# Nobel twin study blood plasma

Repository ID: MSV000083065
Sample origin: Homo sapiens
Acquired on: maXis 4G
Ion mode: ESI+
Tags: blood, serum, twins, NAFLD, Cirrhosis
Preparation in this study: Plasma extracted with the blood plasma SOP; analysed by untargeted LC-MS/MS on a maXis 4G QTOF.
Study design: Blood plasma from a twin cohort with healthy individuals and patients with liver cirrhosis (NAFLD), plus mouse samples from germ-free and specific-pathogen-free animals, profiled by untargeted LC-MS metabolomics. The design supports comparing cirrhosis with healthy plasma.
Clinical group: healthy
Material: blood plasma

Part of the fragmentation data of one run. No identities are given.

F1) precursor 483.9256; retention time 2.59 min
86.097  1.00
110.030  0.05
110.072  0.06
130.069  0.12
132.102  0.69
133.107  0.25
155.091  0.05
159.093  0.46
166.098  0.06
167.092  0.09
235.115  0.05
239.116  0.08
245.188  0.10
256.135  0.07
277.140  0.06
279.120  0.05
287.170  0.05
323.673  0.05
378.189  0.05
394.224  0.06
395.214  0.13
416.214  0.06
418.228  0.09
478.920  0.05
480.254  0.05
480.750  0.08
481.242  0.16

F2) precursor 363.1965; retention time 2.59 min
86.097  1.00
110.071  0.05
130.065  0.21
132.079  0.09
132.102  0.11
157.110  0.09
159.090  0.26
160.091  0.06
173.081  0.05
188.076  0.05
195.090  0.10
229.110  0.07
234.119  0.06
239.118  0.09
243.174  0.05
259.167  0.09
271.112  0.06
287.154  0.07
302.162  0.06
320.828  0.05
340.140  0.05
343.797  0.05
347.130  0.05
353.193  0.08
356.935  0.06
358.148  0.05
358.173  0.05

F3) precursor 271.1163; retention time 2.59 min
167.022  0.09
173.162  0.05
179.073  0.09
180.924  0.07
183.127  0.07
193.087  0.04
209.115  0.06
213.110  0.07
229.048  0.08
235.007  0.08
239.088  0.05
244.999  0.08
246.119  0.04
249.021  0.05
259.061  0.04
265.058  0.03
271.115  1.00

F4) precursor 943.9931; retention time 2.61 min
176.116  0.10
199.054  0.08
221.078  0.08
251.001  0.11
267.163  0.09
294.958  0.11
362.145  0.08
404.486  0.11
411.030  0.12
456.171  0.08
469.006  0.12
530.853  0.09
544.513  0.09
592.988  0.08
610.538  0.09
659.981  0.08
669.130  0.09
685.500  0.10
727.055  0.11
732.034  0.11
757.884  0.11
767.013  0.09
806.918  0.11
818.013  0.10
892.490  0.08
908.078  0.09
921.993  0.09
943.984  1.00

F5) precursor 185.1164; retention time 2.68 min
84.959  0.31
114.958  0.13
116.971  0.08
125.094  0.08
125.989  0.11
131.000  0.08
131.046  0.08
142.949  0.10
142.999  0.10
144.963  0.09
159.969  0.08
161.970  0.19
163.024  0.08
163.118  0.22
173.017  0.10
181.013  0.05
183.016  0.09
185.115  1.00

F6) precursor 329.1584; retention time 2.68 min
80.022  0.08
110.067  0.10
123.000  0.06
123.085  0.11
131.004  0.07
139.039  0.10
143.054  0.07
151.074  0.13
183.026  0.07
197.076  0.27
209.115  0.06
215.153  0.10
226.999  0.10
228.208  0.09
239.247  0.07
242.119  0.09
248.904  0.07
255.127  0.12
262.935  0.09
271.258  0.07
273.063  0.08
280.066  0.07
296.024  0.08
306.009  0.07
325.997  0.07
327.071  0.06
327.175  0.22
329.157  1.00

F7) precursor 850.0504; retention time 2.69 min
192.910  0.11
193.011  0.13
208.969  0.11
245.941  0.26
247.943  0.13
281.993  0.14
301.003  0.17
304.976  0.11
355.213  0.11
358.919  0.11
432.942  0.10
543.992  0.18
580.405  0.10
612.972  0.11
619.972  0.11
620.449  0.13
655.969  0.11
675.961  0.11
682.209  0.11
709.957  0.10
713.450  0.12
725.890  0.11
731.151  0.11
808.000  1.00
809.001  0.22
838.075  0.16
846.283  0.11
850.048  0.19

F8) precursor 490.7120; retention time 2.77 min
110.071  0.18
137.058  0.07
169.102  0.07
170.054  0.08
175.036  0.08
227.181  0.07
247.055  0.08
280.927  0.07
284.130  0.07
298.072  0.08
303.111  0.07
309.123  0.08
313.081  0.08
320.105  0.08
327.148  0.11
334.112  0.08
346.130  0.07
379.200  0.07
385.185  0.09
401.063  0.07
411.188  0.10
434.142  0.10
438.170  0.09
458.119  0.08
475.722  0.15
476.201  0.08
488.159  0.08
490.711  1.00

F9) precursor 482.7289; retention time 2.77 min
86.096  0.36
128.109  0.10
158.083  0.14
159.095  0.10
160.097  0.11
165.078  0.10
196.094  0.10
253.094  0.12
253.142  0.13
259.021  0.10
268.016  0.10
299.078  0.14
309.682  0.16
320.146  0.12
331.977  0.10
349.074  0.16
351.178  0.10
379.128  0.10
395.241  0.10
399.181  0.09
410.173  0.12
446.159  0.11
451.211  0.10
474.712  0.12
475.716  0.11
476.182  0.10
477.931  0.12
482.728  1.00

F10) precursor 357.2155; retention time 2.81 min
123.040  0.16
133.100  0.20
138.991  0.23
140.113  0.22
141.013  0.17
143.094  0.34
159.041  0.18
159.065  0.29
182.954  0.18
202.105  0.60
204.072  0.23
209.092  0.19
216.125  0.86
226.039  0.17
227.122  0.16
250.096  0.17
250.155  1.00
251.116  0.18
251.162  0.26
264.157  0.20
295.095  0.17
304.916  0.19
312.110  0.16
315.151  0.23
324.216  0.20
339.324  0.16
355.346  0.17
357.213  0.95

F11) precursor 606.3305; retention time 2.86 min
77.089  0.07
86.096  0.17
130.067  0.11
132.080  0.07
159.095  0.14
166.146  0.06
171.032  0.06
173.128  0.06
225.168  0.07
253.166  0.09
270.100  0.07
339.702  0.07
356.157  0.06
368.094  0.09
391.214  0.08
405.698  0.12
407.251  0.09
431.719  0.07
441.232  0.07
475.240  0.06
516.142  0.07
518.288  0.08
532.794  0.08
540.780  0.08
541.273  0.11
565.341  0.11
587.695  0.06
606.332  1.00

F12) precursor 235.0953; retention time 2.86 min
84.960  0.12
85.064  0.10
156.001  0.17
161.057  0.04
168.937  0.12
192.957  0.12
193.082  0.11
194.928  0.07
211.036  0.10
213.011  0.11
232.023  0.07
235.093  1.00

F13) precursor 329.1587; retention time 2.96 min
99.980  0.09
111.083  0.10
126.033  0.10
128.894  0.12
133.086  0.08
137.060  0.16
151.141  0.08
178.972  0.15
180.074  0.09
190.952  0.11
197.077  0.11
198.087  0.11
198.933  0.09
204.097  0.09
217.066  0.13
220.958  0.11
226.000  0.09
237.161  0.08
249.009  0.08
255.124  0.13
271.262  0.09
274.080  0.10
276.172  0.12
287.116  0.13
287.985  0.14
309.101  0.10
327.186  0.11
329.159  1.00

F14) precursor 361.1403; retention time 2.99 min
84.960  0.06
115.056  0.06
121.103  0.09
146.989  0.06
165.060  0.06
178.077  0.09
199.081  0.08
214.110  0.09
225.073  0.11
233.092  0.07
237.974  0.07
238.085  0.08
265.155  0.12
284.115  0.07
297.134  0.06
299.138  1.00
300.138  0.13
305.250  0.08
312.165  0.11
325.051  0.07
326.128  0.07
339.014  0.08
343.135  0.39
344.133  0.10
358.702  0.09
359.113  0.10
359.224  0.11
361.138  0.62

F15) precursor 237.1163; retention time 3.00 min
121.104  0.34
134.954  0.28
137.075  0.29
156.088  0.50
160.983  0.31
161.132  0.32
163.124  0.32
172.995  0.24
177.004  0.27
177.101  0.38
177.127  0.66
177.990  0.39
191.126  1.00
192.045  0.31
192.085  0.35
195.100  0.24
200.136  0.31
208.954  0.27
217.991  0.38
220.072  0.41
220.093  0.38
221.151  0.30
222.117  0.43
224.906  0.41
230.978  0.37
233.052  0.40

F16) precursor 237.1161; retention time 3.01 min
111.006  0.11
134.874  0.08
137.071  0.12
143.084  0.09
146.094  0.12
154.981  0.07
166.963  0.10
177.172  0.12
188.071  0.10
190.026  0.13
191.114  0.11
192.120  0.07
196.980  0.11
200.971  0.11
203.028  0.14
219.049  0.07
219.113  0.09
235.013  0.09
237.118  1.00

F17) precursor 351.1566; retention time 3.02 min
121.012  0.11
124.078  0.11
146.095  0.12
162.079  0.12
164.103  0.14
166.102  0.12
184.100  0.08
187.084  0.09
191.082  0.23
191.127  0.10
193.106  0.13
196.129  0.09
205.090  0.18
206.103  0.19
221.118  0.15
223.032  0.09
227.044  0.13
231.100  0.09
238.869  0.09
249.042  0.09
255.206  0.09
262.994  0.10
273.129  0.12
279.044  0.12
291.063  0.08
304.200  0.10
349.208  0.19
351.157  1.00

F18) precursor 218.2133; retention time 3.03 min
88.079  0.11
106.088  0.06
118.980  0.07
130.044  0.05
133.069  0.08
137.056  0.09
141.959  0.08
145.096  0.09
148.975  0.07
172.168  0.06
178.016  0.07
192.911  0.05
194.983  0.08
195.011  0.05
199.173  0.07
200.127  0.09
200.977  0.08
218.210  1.00

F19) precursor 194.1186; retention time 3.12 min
84.939  0.13
125.002  0.08
128.987  0.12
131.981  0.11
135.045  0.14
136.053  0.17
150.085  0.05
154.967  0.11
164.939  0.12
170.923  0.10
189.058  0.08
194.120  1.00

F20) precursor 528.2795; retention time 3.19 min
77.018  0.15
86.099  1.00
110.072  0.20
132.102  0.47
136.932  0.14
159.095  0.19
160.093  0.17
166.061  0.68
170.064  0.15
215.124  0.18
225.100  0.17
245.184  0.52
260.970  0.15
293.116  0.16
309.025  0.15
321.207  0.16
324.150  0.21
332.223  0.15
340.126  0.23
365.184  0.15
379.938  0.16
397.186  0.20
423.815  0.19
437.244  0.19
448.729  0.18
455.756  0.21
482.942  0.15
498.492  0.18

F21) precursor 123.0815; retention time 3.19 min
105.032  0.07
123.082  1.00

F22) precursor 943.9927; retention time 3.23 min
156.986  0.05
186.092  0.05
221.087  0.06
289.962  0.06
326.900  0.06
349.085  0.06
433.999  0.05
434.962  0.06
444.931  0.05
607.677  0.06
615.516  0.06
617.090  0.05
622.911  0.05
630.500  0.06
650.555  0.10
660.608  0.06
702.952  0.07
703.768  0.06
730.045  0.06
731.682  0.05
740.544  0.05
758.007  0.07
774.978  0.06
785.345  0.06
811.696  0.07
817.989  0.07
837.868  0.06
943.995  1.00

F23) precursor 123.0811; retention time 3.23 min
115.965  0.08
123.080  1.00

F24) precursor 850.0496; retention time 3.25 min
98.983  0.10
165.094  0.08
167.937  0.07
216.100  0.07
296.093  0.08
299.934  0.11
319.913  0.09
332.973  0.08
353.055  0.09
381.947  0.08
387.118  0.09
439.754  0.10
523.954  0.10
543.153  0.07
546.443  0.09
557.173  0.07
561.987  0.08
573.702  0.08
574.480  0.08
584.326  0.08
628.294  0.08
654.913  0.08
657.125  0.08
791.011  0.09
807.724  0.08
807.804  0.09
808.005  1.00
850.044  0.11

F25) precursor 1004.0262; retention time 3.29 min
149.018  0.09
240.085  0.06
280.834  0.05
303.160  0.07
335.122  0.07
351.067  0.05
441.186  0.06
508.382  0.09
521.112  0.05
526.208  0.05
545.967  0.06
614.693  0.06
644.007  0.07
655.138  0.07
720.098  0.08
744.546  0.06
791.683  0.06
831.133  0.06
851.707  0.07
880.392  0.07
943.886  0.06
943.998  1.00
944.915  0.07
944.985  0.12
948.173  0.05
965.328  0.05
992.273  0.07
1000.850  0.11

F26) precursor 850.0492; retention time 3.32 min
96.001  0.08
130.050  0.08
216.957  0.07
287.989  0.10
315.105  0.09
319.934  0.07
333.074  0.08
335.129  0.06
361.048  0.11
362.104  0.10
390.780  0.08
427.167  0.07
428.954  0.06
454.940  0.07
457.497  0.06
461.012  0.08
528.165  0.07
570.061  0.07
601.115  0.08
619.216  0.07
637.136  0.07
666.230  0.07
695.982  0.11
702.563  0.07
704.233  0.16
742.595  0.09
770.227  0.07
808.004  1.00

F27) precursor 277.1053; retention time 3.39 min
130.063  0.11
147.083  0.07
149.024  0.09
178.094  0.06
190.957  0.08
197.126  0.11
213.927  0.06
220.104  0.06
232.171  0.57
234.052  0.07
237.111  0.17
253.977  0.08
259.114  0.08
275.195  0.05
277.105  1.00

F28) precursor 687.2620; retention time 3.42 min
136.075  0.08
146.979  0.07
197.077  0.09
234.938  0.07
256.119  0.08
279.318  0.09
280.118  0.12
293.158  0.08
297.129  0.11
299.032  0.09
323.098  0.35
328.968  0.10
355.127  1.00
356.129  0.20
357.127  0.08
400.762  0.09
411.204  0.13
418.994  0.07
453.212  0.07
495.211  0.08
523.014  0.08
565.139  0.09
587.578  0.08
605.310  0.10
606.941  0.07
627.230  0.08
669.789  0.09
671.239  0.11

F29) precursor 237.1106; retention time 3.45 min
83.011  0.14
123.041  0.14
132.076  0.09
141.998  0.13
142.019  0.10
163.075  0.14
177.089  0.44
179.066  0.12
187.068  0.14
195.092  0.17
221.158  0.08
237.114  1.00

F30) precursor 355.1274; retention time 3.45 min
81.068  0.15
107.048  0.13
107.066  0.15
107.085  0.15
152.963  0.22
184.048  0.14
191.038  0.14
214.888  0.17
215.036  0.16
228.039  0.19
230.144  0.12
237.091  0.12
241.916  0.12
241.954  0.17
255.215  0.14
261.065  0.14
263.959  0.14
273.227  0.14
279.107  0.21
295.186  0.18
299.119  0.13
317.207  0.20
318.201  0.15
323.047  0.13
323.105  1.00
323.219  0.14
325.098  0.14
355.124  0.60

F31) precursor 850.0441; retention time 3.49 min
104.108  0.12
199.992  0.09
210.012  0.07
245.941  0.08
248.917  0.08
250.917  0.06
263.005  0.07
359.959  0.07
384.928  0.07
395.146  0.06
400.846  0.06
429.044  0.06
431.956  0.08
451.948  0.10
498.210  0.06
560.153  0.09
570.203  0.09
583.987  0.08
601.221  0.06
635.060  0.07
675.985  0.07
677.027  0.07
690.774  0.07
693.996  0.06
744.954  0.10
808.004  1.00
809.021  0.09
850.042  0.22

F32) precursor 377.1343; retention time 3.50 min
121.074  0.14
126.949  0.18
139.115  0.15
145.066  0.11
154.026  0.12
155.008  0.13
162.088  0.12
188.031  0.13
205.100  0.31
206.104  0.24
207.108  0.17
223.007  0.15
281.085  0.27
286.931  0.13
290.926  0.12
297.088  0.13
299.098  0.15
308.962  0.15
315.135  0.17
317.042  0.14
317.108  0.19
323.865  0.19
347.100  0.16
353.034  0.13
355.206  0.13
359.125  0.26
360.135  0.15
377.138  1.00

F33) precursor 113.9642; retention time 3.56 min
90.946  0.03
95.087  0.05
113.963  1.00

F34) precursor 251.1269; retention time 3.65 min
88.020  0.08
113.085  0.08
147.008  0.08
150.986  0.06
159.078  0.07
166.865  0.05
168.001  0.03
170.105  0.06
180.934  0.09
185.206  0.07
188.051  0.07
197.011  0.05
209.089  0.07
210.929  0.08
219.080  0.09
228.010  0.08
230.050  0.11
237.127  0.12
251.129  1.00

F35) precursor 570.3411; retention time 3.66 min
104.107  0.30
124.997  0.03
179.155  0.04
184.075  0.60
185.079  0.05
207.105  0.04
301.135  0.05
341.274  0.05
369.833  0.04
391.152  0.07
391.236  0.06
393.106  0.05
396.991  0.04
406.057  0.05
412.205  0.05
447.174  0.04
452.158  0.04
452.235  0.12
460.081  0.04
516.306  0.06
525.113  0.04
534.315  0.11
534.781  0.04
535.352  0.05
552.327  0.26
553.243  0.05
567.268  0.12
570.342  1.00

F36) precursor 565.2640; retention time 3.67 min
104.106  0.33
120.083  0.12
147.080  0.11
157.050  0.11
184.075  0.70
207.082  0.19
215.020  0.13
223.117  0.14
232.140  0.12
258.113  0.15
278.958  0.11
285.129  0.16
312.833  0.13
337.163  0.12
370.875  0.14
389.223  0.27
390.234  0.18
391.225  0.15
459.062  0.11
460.963  0.11
470.698  0.14
483.556  0.13
486.284  0.12
528.287  0.14
552.324  0.18
553.699  0.12
563.277  0.12
565.267  1.00

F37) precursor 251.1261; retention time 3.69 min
81.066  0.33
83.084  0.76
97.106  0.82
105.952  0.71
117.087  0.51
121.105  0.41
133.972  1.00
137.056  0.41
151.002  0.69
152.996  0.51
161.093  0.61
179.111  0.49
185.083  0.71
197.068  0.80
205.138  0.63
205.983  0.57
206.265  0.39
222.014  0.61
223.045  0.39
227.059  0.37
229.039  0.53
230.027  0.61
231.038  0.76
240.995  0.90

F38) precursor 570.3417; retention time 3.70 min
80.953  0.04
82.951  0.06
84.077  0.04
104.109  0.46
105.112  0.04
125.003  0.05
126.977  0.05
150.138  0.05
169.037  0.04
181.080  0.06
184.074  1.00
185.075  0.11
245.124  0.06
258.118  0.05
302.122  0.04
305.147  0.05
387.476  0.04
415.093  0.05
415.198  0.05
451.183  0.04
452.242  0.16
481.026  0.04
511.284  0.06
552.287  0.04
552.341  0.07
553.336  0.17
568.326  0.04
570.343  0.60

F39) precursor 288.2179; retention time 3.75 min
84.898  0.05
84.959  0.22
85.029  1.00
137.063  0.31
149.011  0.15
156.994  0.12
166.950  0.14
167.961  0.11
171.063  0.15
175.025  0.17
179.147  0.15
192.994  0.20
202.137  0.10
203.075  0.28
211.131  0.15
214.042  0.20
216.050  0.13
222.948  0.15
224.980  0.11
229.027  0.19
229.139  0.56
248.044  0.15
249.109  0.15
253.180  0.17
262.993  0.27
270.100  0.16
282.973  0.19
284.991  0.18

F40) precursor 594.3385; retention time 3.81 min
104.108  0.09
184.073  0.39
185.079  0.10
211.126  0.13
212.128  0.07
225.143  0.08
226.147  0.17
270.132  0.08
271.151  0.10
285.162  0.26
303.180  0.08
331.167  0.10
343.165  0.57
344.174  1.00
345.181  0.52
346.185  0.16
402.992  0.08
466.233  0.11
468.260  0.12
469.255  0.09
470.260  0.33
470.302  0.09
471.267  0.30
574.313  0.12
590.321  0.08
591.314  0.42
592.328  0.43
594.330  0.07

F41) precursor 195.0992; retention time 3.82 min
89.062  0.65
101.024  0.53
134.964  0.53
134.979  1.00
135.044  0.63
137.017  0.59
138.067  0.75
152.081  0.67
162.059  0.69
170.986  0.55
171.071  0.86
171.985  0.59
172.970  0.69
173.081  0.67
174.982  0.51
183.084  0.73

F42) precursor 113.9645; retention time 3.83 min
104.020  0.09
113.964  1.00

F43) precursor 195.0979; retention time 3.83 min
96.052  0.58
115.958  0.50
135.046  0.94
148.996  1.00
149.960  0.63
152.996  0.60
155.002  0.88
172.991  0.48
179.106  0.40
186.159  0.35

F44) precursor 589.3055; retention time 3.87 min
81.923  0.17
104.106  0.12
125.000  0.19
184.074  1.00
185.099  0.17
195.107  0.13
243.148  0.14
300.159  0.14
313.126  0.14
324.073  0.12
343.183  0.28
364.145  0.14
369.139  0.12
392.194  0.19
414.288  0.13
424.974  0.15
427.164  0.15
464.205  0.17
510.180  0.12
554.299  0.12
556.294  0.15
556.320  0.16
566.532  0.15
571.261  0.12
574.314  0.21
575.541  0.12
587.295  0.19
587.320  0.17

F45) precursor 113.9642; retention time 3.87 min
84.993  0.13
91.021  0.12
92.951  0.07
96.045  0.11
113.964  1.00

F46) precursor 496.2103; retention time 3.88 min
151.079  0.13
166.091  0.20
171.092  0.11
194.087  0.12
221.112  0.15
226.087  0.17
243.109  0.19
255.110  0.19
258.134  0.11
264.113  0.12
285.129  0.36
290.038  0.16
301.116  0.26
303.134  1.00
314.172  0.10
315.126  0.14
317.116  0.11
338.217  0.14
339.227  0.13
364.063  0.12
398.903  0.14
425.215  0.13
434.920  0.12
443.111  0.15
469.181  0.11
469.223  0.12
478.240  0.12
496.212  0.34

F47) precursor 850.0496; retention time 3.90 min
130.090  0.09
165.940  0.12
188.029  0.07
191.022  0.07
219.149  0.07
295.106  0.10
298.183  0.09
299.920  0.09
327.032  0.11
347.988  0.07
368.985  0.09
378.977  0.08
388.948  0.09
389.975  0.09
431.059  0.08
461.757  0.13
484.181  0.08
610.661  0.08
612.745  0.08
614.127  0.07
619.257  0.08
655.966  0.10
675.989  0.09
706.801  0.08
722.953  0.08
808.005  1.00
809.003  0.15
850.047  0.24

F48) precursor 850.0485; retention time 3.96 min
124.942  0.10
150.989  0.07
168.005  0.08
175.117  0.09
232.961  0.07
245.939  0.20
246.933  0.07
254.971  0.07
267.087  0.07
289.148  0.07
296.954  0.07
370.995  0.08
379.087  0.07
391.943  0.07
423.235  0.06
442.026  0.09
475.863  0.07
525.585  0.07
560.974  0.08
578.353  0.07
662.099  0.08
675.984  0.26
693.265  0.07
755.249  0.07
794.794  0.07
808.003  1.00
808.986  0.10
850.036  0.35

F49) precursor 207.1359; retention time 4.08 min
83.022  0.46
103.039  0.73
112.046  0.37
125.001  0.60
127.099  0.63
141.977  0.73
143.077  0.63
147.000  0.83
167.107  0.56
172.015  0.71
175.037  0.37
179.021  0.69
180.080  1.00
180.119  0.65
185.033  0.54
187.128  0.42
205.135  0.58

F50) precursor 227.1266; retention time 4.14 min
81.071  0.16
83.084  0.08
92.085  0.05
125.985  0.10
129.942  0.10
132.959  0.07
134.029  0.15
140.005  0.10
154.124  0.10
163.020  0.16
175.987  0.10
177.955  0.06
185.097  0.12
185.119  0.05
186.100  0.12
186.983  0.07
187.956  0.03
191.165  0.14
198.953  0.09
205.052  0.07
207.119  0.13
209.065  0.14
211.121  0.08
211.145  0.08
213.128  0.09
227.128  1.00

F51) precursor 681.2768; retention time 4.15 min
136.082  0.07
212.128  0.06
226.109  0.11
227.116  0.16
239.118  0.13
240.129  0.10
241.122  0.07
255.113  0.06
269.127  0.09
283.112  0.08
284.116  0.10
285.120  0.13
299.141  1.00
300.147  0.21
301.136  0.07
317.113  0.07
318.113  0.06
321.135  0.13
339.145  0.06
351.133  0.09
353.155  0.06
411.151  0.12
413.150  0.09
429.165  0.87
430.163  0.11
531.225  0.09
617.140  0.06
649.245  0.21
